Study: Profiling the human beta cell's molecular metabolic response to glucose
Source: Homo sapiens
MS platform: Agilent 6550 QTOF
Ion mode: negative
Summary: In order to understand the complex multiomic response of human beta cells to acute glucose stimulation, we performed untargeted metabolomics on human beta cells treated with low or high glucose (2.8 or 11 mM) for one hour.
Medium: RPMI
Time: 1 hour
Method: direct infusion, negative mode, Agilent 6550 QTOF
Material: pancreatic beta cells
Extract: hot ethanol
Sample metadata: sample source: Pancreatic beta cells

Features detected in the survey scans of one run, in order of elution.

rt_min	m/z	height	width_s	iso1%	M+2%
0.32	92.995	5.3e3	14	-	-
0.32	309.040	4.9e3	9	-	-
0.35	169.086	4.6e3	6	-	-
0.35	852.683	4.2e3	4	-	-
0.36	127.053	5.2e3	7	-	-
0.36	280.235	4.5e3	14	-	-
0.36	143.071	4.4e3	14	-	-
0.36	278.998	4.1e3	8	-	-
0.36	582.960	3.9e3	12	-	-
0.36	181.013	3.6e3	12	-	-
0.37	830.946	3.9e3	6	-	-
0.37	149.097	3.8e3	13	-	-
0.37	295.227	3.3e3	12	-	-
0.37	179.072	3.2e3	12	-	-
0.38	223.000	4.8e3	10	-	-
0.38	294.982	4.3e3	12	-	-
0.38	86.007	4.1e3	10	-	-
0.40	142.940	4.4e3	12	-	-
0.40	491.945	4.2e3	12	-	-
0.40	212.074	3.9e3	10	-	-
0.40	341.021	3.9e3	12	-	-
0.40	146.024	3.6e3	11	-	-
0.40	84.990	2.8e3	9	-	-
0.40	94.030	2.8e3	10	-	-
0.40	431.975	2.6e3	10	-	-
0.41	187.969	5.0e3	13	-	-
0.41	357.140	4.3e3	12	-	-
0.41	94.995	3.8e3	11	-	-
0.41	207.165	3.1e3	9	-	-
0.41	130.928	3.1e3	9	-	-
0.41	200.173	2.9e3	10	-	-
0.41	333.187	2.7e3	9	-	-
0.41	337.924	2.7e3	9	-	-
0.42	195.080	4.8e3	14	-	-
0.42	159.066	3.9e3	9	-	-
0.42	211.133	2.6e3	8	-	-
0.43	174.828	3.6e3	9	-	-
0.43	158.126	3.3e3	9	-	-
0.43	367.357	2.8e3	9	-	-
0.43	277.052	2.7e3	9	-	-
0.43	184.990	2.4e3	6	-	-
0.43	242.055	2.1e3	8	-	-
0.44	231.989	2.9e3	7	-	-
0.46	125.060	2.7e3	8	-	-
0.46	255.196	1.7e3	4	-	-
0.47	278.984	4.3e3	5	-	-
0.47	159.102	4.1e3	8	-	-
0.47	199.133	3.9e3	12	-	-
0.47	187.133	3.1e3	10	-	-
0.47	213.149	2.9e3	8	-	-
0.47	470.946	2.4e3	6	-	-
0.47	149.008	2.3e3	4	-	-
0.47	433.201	2.3e3	6	-	-
0.48	200.004	4.7e3	13	-	-
0.48	257.987	3.8e3	11	-	-
0.48	224.028	3.2e3	10	-	-
0.48	341.938	2.8e3	9	-	-
0.48	174.954	2.3e3	6	-	-
0.48	297.278	1.8e3	4	-	-
0.49	257.969	5.3e3	13	-	-
0.49	283.980	3.6e3	10	-	-
0.49	227.055	2.4e3	5	-	-
0.49	94.037	2.0e3	6	-	-
0.50	166.976	4.9e3	5	-	-
0.50	82.960	3.4e3	11	-	-
0.50	172.002	3.1e3	7	-	-
0.50	201.149	2.5e3	4	-	-
0.50	144.111	1.8e3	6	-	-
0.50	738.944	1.7e3	6	-	-
0.50	192.584	1.7e3	6	-	-
0.52	244.985	5.4e3	14	-	-
0.52	185.154	5.1e3	14	-	-
0.52	176.949	4.1e3	10	-	-
0.52	156.942	2.9e3	6	-	-
0.52	138.890	2.4e3	4	-	-
0.52	98.024	2.4e3	8	-	-
0.52	108.021	2.1e3	4	-	-
0.52	336.326	2.1e3	9	-	-
0.53	172.997	4.8e3	10	-	-
0.53	321.225	3.2e3	3	-	-
0.53	153.018	3.2e3	7	-	-
0.53	261.979	3.0e3	9	-	-
0.53	378.310	2.4e3	6	-	-
0.53	193.005	2.2e3	6	-	-
0.54	65.001	5.4e3	12	-	-
0.54	677.975	4.1e3	12	-	-
